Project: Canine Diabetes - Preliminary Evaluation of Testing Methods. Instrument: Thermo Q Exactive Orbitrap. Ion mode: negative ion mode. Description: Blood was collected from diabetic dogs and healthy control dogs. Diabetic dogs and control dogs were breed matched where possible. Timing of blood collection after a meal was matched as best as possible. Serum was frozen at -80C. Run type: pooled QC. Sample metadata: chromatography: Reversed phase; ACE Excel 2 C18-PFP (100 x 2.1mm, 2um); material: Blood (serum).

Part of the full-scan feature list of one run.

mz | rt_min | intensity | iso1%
146.9386 | 0.93 | 1.5e5 | -
178.9775 | 0.93 | 7.5e4 | -
188.1039 | 0.93 | 6.3e4 | -
290.1002 | 0.93 | 2.5e5 | 10
180.9734 | 0.93 | 1.8e5 | -
277.1039 | 0.93 | 1.5e5 | 6
152.9785 | 0.93 | 1.1e5 | -
189.0880 | 0.93 | 6.9e4 | -
277.0427 | 0.93 | 6.1e4 | -
138.0561 | 0.94 | 1.8e5 | 10
126.0309 | 0.95 | 1.7e5 | -
190.0180 | 0.95 | 8.1e4 | -
566.1412 | 0.95 | 7.2e4 | 33
506.1075 | 0.95 | 1.3e5 | -
595.0955 | 0.95 | 5.5e4 | 20
501.1942 | 0.95 | 1.9e5 | 23
274.0909 | 0.95 | 1.6e5 | 16
318.0807 | 0.95 | 7.0e4 | -
362.0706 | 0.96 | 1.5e5 | -
188.9127 | 0.96 | 1.5e5 | -
468.0307 | 0.96 | 7.8e4 | -
336.0630 | 0.96 | 5.8e4 | -
368.0833 | 0.96 | 9.8e4 | 12
258.0751 | 0.96 | 6.1e4 | -
147.0300 | 0.96 | 5.5e4 | -
84.9903 | 0.96 | 1.4e5 | -
155.0462 | 0.97 | 3.6e5 | 9
452.1887 | 0.97 | 3.0e5 | 23
151.0070 | 0.97 | 4.4e5 | -
173.0931 | 0.97 | 2.8e5 | 8
178.9577 | 0.98 | 5.7e4 | -
196.9761 | 0.99 | 5.5e4 | -
168.0137 | 0.99 | 5.5e4 | -
102.0195 | 0.99 | 2.0e5 | -
89.0751 | 0.99 | 9.6e4 | -
217.0830 | 0.99 | 6.5e4 | -
88.8989 | 0.99 | 1.0e5 | -
187.0225 | 0.99 | 6.7e4 | -
341.0027 | 0.99 | 6.1e4 | -
163.0248 | 1.00 | 4.3e5 | 7
458.1087 | 1.00 | 1.9e5 | 21
88.9010 | 1.00 | 7.5e4 | -
89.0768 | 1.00 | 5.9e4 | -
201.1354 | 1.00 | 5.8e4 | -
352.9956 | 1.00 | 2.0e5 | 14
456.9795 | 1.00 | 8.0e4 | -
245.0779 | 1.00 | 6.4e4 | -
196.0283 | 1.01 | 6.2e4 | -
340.0003 | 1.01 | 2.8e5 | -
356.9928 | 1.01 | 8.8e4 | -
158.0206 | 1.02 | 1.3e5 | -
115.0149 | 1.02 | 1.5e5 | -
201.0264 | 1.02 | 1.7e5 | -
188.0927 | 1.03 | 1.7e5 | 6
112.0404 | 1.03 | 1.1e5 | -
290.9480 | 1.03 | 9.4e4 | -
92.0066 | 1.03 | 1.6e5 | -
256.9910 | 1.03 | 1.2e5 | -
84.0087 | 1.03 | 7.9e4 | -
146.9611 | 1.04 | 1.9e5 | -
172.9404 | 1.04 | 1.7e5 | -
174.0406 | 1.04 | 8.1e4 | -
218.0306 | 1.04 | 6.6e4 | -
239.0777 | 1.04 | 6.3e4 | -
199.0110 | 1.04 | 5.7e4 | -
422.9629 | 1.04 | 5.5e4 | -
234.0257 | 1.06 | 5.6e4 | -
144.0302 | 1.06 | 3.1e5 | -
126.0197 | 1.06 | 1.3e5 | -
244.9918 | 1.06 | 7.1e4 | -
264.9655 | 1.07 | 1.5e5 | 8
115.0037 | 1.07 | 2.4e5 | -
88.8992 | 1.08 | 9.8e4 | -
89.0095 | 1.08 | 2.0e5 | -
89.0750 | 1.08 | 8.9e4 | -
353.9945 | 1.08 | 8.0e4 | -
290.9450 | 1.08 | 6.3e4 | -
178.8802 | 1.09 | 3.2e5 | -
160.0251 | 1.09 | 1.9e5 | -
425.0424 | 1.09 | 1.9e5 | -
173.0566 | 1.09 | 1.5e5 | -
92.9277 | 1.09 | 7.7e4 | -
180.8785 | 1.10 | 1.7e5 | -
162.9885 | 1.10 | 6.6e4 | -
155.8742 | 1.11 | 1.9e5 | -
173.0262 | 1.11 | 6.3e4 | -
218.9459 | 1.11 | 3.2e5 | 4
157.8718 | 1.11 | 1.3e5 | -
246.0297 | 1.11 | 1.3e5 | -
157.0254 | 1.11 | 6.8e4 | -
262.0021 | 1.12 | 1.5e5 | -
148.9546 | 1.12 | 3.2e5 | -
105.0191 | 1.12 | 2.8e5 | -
124.9914 | 1.12 | 1.3e5 | -
160.0615 | 1.12 | 9.5e4 | -
88.9007 | 1.12 | 6.6e4 | -
92.9276 | 1.12 | 6.0e4 | -
266.9455 | 1.12 | 1.3e5 | -
210.9722 | 1.12 | 1.2e5 | -
174.0406 | 1.12 | 6.1e4 | -
97.0040 | 1.12 | 5.9e4 | -
116.0717 | 1.13 | 3.0e5 | -
347.0035 | 1.13 | 1.5e5 | 21
407.0754 | 1.13 | 1.2e5 | -
409.0746 | 1.13 | 8.1e4 | -
289.0680 | 1.13 | 1.9e5 | -
404.0641 | 1.13 | 1.7e5 | 28
417.0827 | 1.13 | 6.8e4 | -
389.0610 | 1.14 | 1.1e5 | -
294.0918 | 1.14 | 1.1e5 | -
114.0558 | 1.14 | 1.3e5 | -
658.0677 | 1.14 | 6.4e4 | -
159.0047 | 1.15 | 9.3e4 | -
419.0255 | 1.15 | 3.7e5 | -
637.0928 | 1.15 | 2.0e5 | -
115.0149 | 1.15 | 7.8e4 | -
225.0440 | 1.15 | 6.7e4 | -
336.0766 | 1.15 | 6.3e4 | -
314.0687 | 1.15 | 3.0e5 | -
659.0732 | 1.15 | 8.6e4 | -
201.0881 | 1.16 | 2.1e5 | -
89.0751 | 1.16 | 1.0e5 | -
291.6015 | 1.16 | 7.9e4 | -
622.1240 | 1.16 | 5.9e4 | -
445.1737 | 1.16 | 5.8e4 | -
583.1735 | 1.16 | 2.4e5 | 31
112.9988 | 1.16 | 2.4e5 | -
115.0401 | 1.16 | 1.2e5 | -
233.0781 | 1.16 | 5.9e4 | -
368.0097 | 1.16 | 5.8e4 | -
158.0458 | 1.17 | 1.4e5 | -
636.0859 | 1.17 | 9.1e4 | -
643.1027 | 1.17 | 8.5e4 | -
144.9780 | 1.17 | 7.2e4 | -
420.0290 | 1.17 | 6.7e4 | -
111.0197 | 1.17 | 6.2e4 | -
335.0730 | 1.17 | 4.2e5 | -
202.0961 | 1.17 | 1.3e5 | -
627.1377 | 1.17 | 1.3e5 | -
208.9534 | 1.17 | 5.7e4 | -
155.0098 | 1.17 | 1.1e5 | -
158.1060 | 1.17 | 7.2e4 | -
290.0760 | 1.18 | 2.5e5 | -
143.0826 | 1.18 | 9.4e4 | -
235.0389 | 1.18 | 5.9e4 | -
220.9758 | 1.18 | 3.8e5 | -
621.1209 | 1.18 | 2.3e5 | -
89.0754 | 1.18 | 1.6e5 | -
74.0241 | 1.18 | 1.2e5 | -
203.1036 | 1.18 | 1.1e5 | -
307.0789 | 1.18 | 8.8e4 | -
146.0823 | 1.18 | 3.0e5 | -
228.0486 | 1.18 | 8.9e4 | -
126.9980 | 1.18 | 7.7e4 | -
264.0117 | 1.18 | 1.2e5 | -
88.0396 | 1.18 | 8.0e4 | -
298.9532 | 1.19 | 1.1e5 | -
366.9851 | 1.19 | 8.6e4 | -
445.5805 | 1.19 | 1.3e5 | -
441.0075 | 1.19 | 1.1e5 | -
208.9831 | 1.19 | 1.1e5 | -
160.0251 | 1.19 | 8.5e4 | -
351.0135 | 1.19 | 1.9e5 | -
278.9808 | 1.19 | 1.4e5 | -
101.0241 | 1.19 | 8.5e4 | -
130.0146 | 1.20 | 1.8e5 | -
84.0087 | 1.20 | 1.3e5 | -
244.9913 | 1.20 | 2.2e5 | -
115.0036 | 1.20 | 1.7e5 | -
217.0118 | 1.20 | 1.5e5 | -
193.0351 | 1.21 | 1.7e5 | -
115.0206 | 1.21 | 1.6e5 | -
161.0091 | 1.21 | 1.3e5 | -
103.0146 | 1.21 | 1.3e5 | -
93.0074 | 1.21 | 1.1e5 | -
264.9655 | 1.21 | 4.6e5 | -
71.0131 | 1.21 | 3.5e5 | -
203.0140 | 1.21 | 2.6e5 | -
306.9983 | 1.21 | 2.4e5 | -
232.9389 | 1.21 | 2.4e5 | -
125.0012 | 1.21 | 2.4e5 | -
128.0354 | 1.21 | 1.5e5 | -
232.9750 | 1.21 | 3.8e5 | -
103.0036 | 1.21 | 3.7e5 | -
100.9878 | 1.21 | 2.8e5 | -
188.9491 | 1.21 | 2.5e5 | -
178.9940 | 1.21 | 2.0e5 | -
177.0040 | 1.21 | 1.6e5 | -
144.0302 | 1.21 | 1.4e5 | -
148.0251 | 1.21 | 1.1e5 | -
627.0909 | 1.21 | 9.9e4 | -
231.0316 | 1.21 | 5.9e4 | -
221.0121 | 1.22 | 3.3e5 | -
112.0041 | 1.22 | 9.2e4 | -
83.0246 | 1.22 | 2.2e5 | -
129.0169 | 1.22 | 4.6e5 | -
306.9616 | 1.22 | 2.1e5 | -
92.0066 | 1.22 | 2.0e5 | -
224.0235 | 1.22 | 1.0e5 | -
351.9967 | 1.23 | 1.8e5 | -
337.0102 | 1.23 | 1.6e5 | -
189.0338 | 1.23 | 1.1e5 | -
323.0067 | 1.23 | 7.7e4 | -
148.9799 | 1.23 | 1.7e5 | -
98.0244 | 1.23 | 1.2e5 | -
330.9954 | 1.23 | 1.2e5 | -
88.0119 | 1.23 | 1.2e5 | -
278.1246 | 1.23 | 8.3e4 | -
628.0982 | 1.23 | 6.9e4 | -
113.9889 | 1.23 | 1.1e5 | -
338.0046 | 1.23 | 8.4e4 | -
147.0299 | 1.23 | 7.7e4 | -
101.0069 | 1.23 | 5.7e4 | -
132.8679 | 1.24 | 1.3e5 | -
343.0071 | 1.24 | 6.4e4 | -
88.9377 | 1.24 | 1.9e5 | -
89.0756 | 1.24 | 1.7e5 | -
269.0253 | 1.24 | 1.6e5 | -
375.0216 | 1.24 | 7.6e4 | -
262.9719 | 1.24 | 3.7e5 | -
88.9015 | 1.24 | 1.1e5 | -
173.0089 | 1.24 | 6.8e4 | -
334.0123 | 1.25 | 1.1e5 | -
202.9778 | 1.25 | 8.1e4 | -
266.9448 | 1.25 | 6.4e4 | -
178.9204 | 1.25 | 5.8e4 | -
145.0143 | 1.25 | 1.1e5 | -
335.0130 | 1.25 | 9.5e4 | -
224.9993 | 1.25 | 9.1e4 | -
352.0162 | 1.25 | 6.7e4 | -
355.0074 | 1.25 | 7.7e4 | 35
144.9778 | 1.25 | 5.5e4 | -
208.9540 | 1.26 | 8.9e4 | -
187.1086 | 1.26 | 9.7e4 | -
146.0096 | 1.26 | 5.6e4 | -
134.8654 | 1.26 | 1.2e5 | -
354.0135 | 1.26 | 1.1e5 | -
286.9696 | 1.26 | 7.2e4 | -
197.0679 | 1.27 | 7.6e4 | -
187.0723 | 1.28 | 3.2e5 | 12
146.0282 | 1.28 | 1.3e5 | -
381.0053 | 1.28 | 5.6e4 | -
222.9357 | 1.29 | 1.2e5 | -
298.9167 | 1.30 | 3.2e5 | 16
371.0029 | 1.30 | 7.6e4 | -
160.8420 | 1.31 | 4.5e5 | -
92.0251 | 1.31 | 6.3e4 | -
370.0074 | 1.32 | 1.5e5 | -
367.0098 | 1.32 | 1.0e5 | -
162.8391 | 1.32 | 4.6e5 | -
164.8360 | 1.32 | 1.4e5 | -
368.0115 | 1.33 | 8.7e4 | -
146.0459 | 1.33 | 8.5e4 | -
195.8110 | 1.33 | 7.9e4 | -
89.0750 | 1.33 | 1.1e5 | -
92.9277 | 1.33 | 5.9e4 | -
255.8221 | 1.33 | 8.2e4 | -
88.8988 | 1.34 | 9.6e4 | -
88.9012 | 1.34 | 1.1e5 | -
102.9566 | 1.35 | 2.1e5 | -
257.8192 | 1.35 | 8.8e4 | -
197.8079 | 1.35 | 7.6e4 | -
335.0731 | 1.35 | 7.4e4 | 13
245.0778 | 1.35 | 1.2e5 | 15
281.0543 | 1.36 | 7.6e4 | -
111.0199 | 1.37 | 2.4e5 | 4
178.9774 | 1.37 | 7.8e4 | -
144.0302 | 1.37 | 8.0e4 | -
133.0507 | 1.38 | 2.3e5 | -
254.9816 | 1.38 | 1.1e5 | -
89.0753 | 1.40 | 1.4e5 | -
88.9016 | 1.40 | 6.8e4 | -
216.0311 | 1.41 | 1.5e5 | -
88.8990 | 1.41 | 1.2e5 | -
278.0014 | 1.41 | 7.0e4 | -
176.9616 | 1.41 | 6.5e4 | -
333.0575 | 1.42 | 2.6e5 | 14
180.8996 | 1.43 | 6.2e4 | -
312.9425 | 1.43 | 2.7e5 | -
311.0496 | 1.43 | 5.6e4 | -
240.9278 | 1.44 | 1.2e5 | -
89.0760 | 1.44 | 1.1e5 | -
174.0407 | 1.44 | 9.3e4 | -
178.8840 | 1.45 | 8.4e4 | -
418.9029 | 1.45 | 1.7e5 | -
88.9653 | 1.45 | 2.1e5 | -
166.9244 | 1.45 | 7.4e4 | -
262.9356 | 1.46 | 4.4e5 | 7
284.9175 | 1.46 | 6.5e4 | -
146.9466 | 1.47 | 1.5e5 | -
190.9284 | 1.47 | 3.1e5 | -
164.9272 | 1.47 | 2.0e5 | -
242.9433 | 1.47 | 1.7e5 | -
224.9626 | 1.47 | 6.0e4 | -
172.9405 | 1.48 | 2.4e5 | -
202.9693 | 1.48 | 5.6e4 | -
164.9568 | 1.49 | 5.8e4 | -
196.9206 | 1.49 | 7.9e4 | -
89.0766 | 1.50 | 9.7e4 | -
119.0349 | 1.50 | 7.4e4 | -
104.9536 | 1.52 | 8.3e4 | -
100.9879 | 1.52 | 1.3e5 | -
185.0567 | 1.53 | 1.7e5 | 10
129.0197 | 1.53 | 7.9e4 | -
89.0108 | 1.54 | 1.9e5 | -
148.9440 | 1.54 | 5.8e4 | -
188.9129 | 1.54 | 2.4e5 | -
218.9458 | 1.55 | 4.7e5 | -
133.0507 | 1.55 | 1.5e5 | -
88.8991 | 1.55 | 1.4e5 | -
88.9015 | 1.56 | 1.0e5 | -
146.9386 | 1.58 | 2.3e5 | -
178.9577 | 1.59 | 8.1e4 | -
123.0564 | 1.59 | 7.1e4 | -
84.9903 | 1.60 | 1.7e5 | -
158.9786 | 1.60 | 7.3e4 | -
89.0751 | 1.61 | 1.5e5 | -
150.9628 | 1.61 | 8.8e4 | -
208.9170 | 1.61 | 6.6e4 | -
89.0096 | 1.61 | 2.1e5 | -
144.9229 | 1.61 | 7.4e4 | -
344.8798 | 1.61 | 5.6e4 | -
334.9210 | 1.62 | 1.0e5 | -
146.9612 | 1.63 | 2.8e5 | -
255.8220 | 1.63 | 7.7e4 | -
101.0243 | 1.64 | 8.1e4 | -
219.9922 | 1.64 | 6.7e4 | -
197.0067 | 1.65 | 1.7e5 | 5
240.9965 | 1.65 | 1.1e5 | -
258.9773 | 1.65 | 7.4e4 | -
100.9879 | 1.66 | 1.3e5 | -
195.8110 | 1.66 | 6.5e4 | -
197.8079 | 1.67 | 6.7e4 | -
116.0353 | 1.68 | 1.4e5 | -
257.8191 | 1.69 | 8.8e4 | -
222.9469 | 1.70 | 8.8e4 | -
307.9289 | 1.70 | 8.1e4 | -
180.9733 | 1.71 | 2.0e5 | -
89.0750 | 1.71 | 1.7e5 | -
160.9179 | 1.71 | 5.7e4 | -
88.8990 | 1.71 | 1.6e5 | -
160.0615 | 1.73 | 2.5e5 | -
88.9012 | 1.73 | 9.8e4 | -
175.9593 | 1.73 | 6.4e4 | -
89.0768 | 1.74 | 6.6e4 | -
248.9602 | 1.74 | 5.7e4 | -
89.0098 | 1.74 | 2.2e5 | -
118.9420 | 1.74 | 9.6e4 | -
314.8968 | 1.74 | 5.8e4 | -
100.9879 | 1.74 | 1.2e5 | -
164.9474 | 1.74 | 1.0e5 | -
88.9652 | 1.77 | 1.9e5 | -
167.0792 | 1.77 | 1.2e5 | -
253.0927 | 1.77 | 1.1e5 | -
100.9879 | 1.77 | 1.3e5 | -
340.9685 | 1.78 | 1.7e5 | -
266.9452 | 1.78 | 8.9e4 | -
478.9646 | 1.78 | 6.2e4 | -
296.9788 | 1.78 | 3.8e5 | 8
400.9301 | 1.78 | 9.2e4 | -
82.9713 | 1.78 | 7.9e4 | -
496.9359 | 1.79 | 8.8e4 | -
184.0238 | 1.79 | 5.9e4 | -
229.0214 | 1.79 | 4.5e5 | 7
196.0226 | 1.79 | 4.1e5 | -
334.0414 | 1.79 | 2.8e5 | -
124.0147 | 1.79 | 2.4e5 | -
447.0279 | 1.79 | 9.1e4 | -
312.9504 | 1.79 | 8.5e4 | -
397.0497 | 1.79 | 6.3e4 | -
419.0014 | 1.79 | 1.9e5 | 9
300.9812 | 1.79 | 1.1e5 | -
380.0166 | 1.79 | 9.8e4 | -
318.0453 | 1.80 | 3.6e5 | 15
303.0217 | 1.80 | 3.5e5 | -
92.0067 | 1.80 | 1.6e5 | -
172.0247 | 1.80 | 9.2e4 | -
525.0599 | 1.80 | 8.3e4 | -
356.0230 | 1.80 | 6.4e4 | -
84.0087 | 1.80 | 5.7e4 | -
287.0269 | 1.80 | 5.6e4 | -
296.0635 | 1.80 | 3.9e5 | 13
462.9921 | 1.80 | 1.8e5 | 21
257.9937 | 1.80 | 1.3e5 | -
547.0420 | 1.80 | 9.2e4 | -
541.0250 | 1.80 | 7.7e4 | -
202.9977 | 1.80 | 7.6e4 | -
189.0028 | 1.80 | 3.3e5 | -
286.9697 | 1.80 | 2.6e5 | -
240.0125 | 1.80 | 1.9e5 | -
166.7921 | 1.80 | 1.3e5 | -
390.9750 | 1.80 | 1.1e5 | -
88.8986 | 1.80 | 1.1e5 | -
167.2464 | 1.81 | 1.8e5 | -
259.0205 | 1.81 | 1.8e5 | -
185.0318 | 1.81 | 7.1e4 | -
180.9991 | 1.81 | 6.2e4 | -
129.0322 | 1.81 | 5.5e4 | -
306.9933 | 1.81 | 5.5e4 | -
424.0063 | 1.81 | 5.5e4 | -
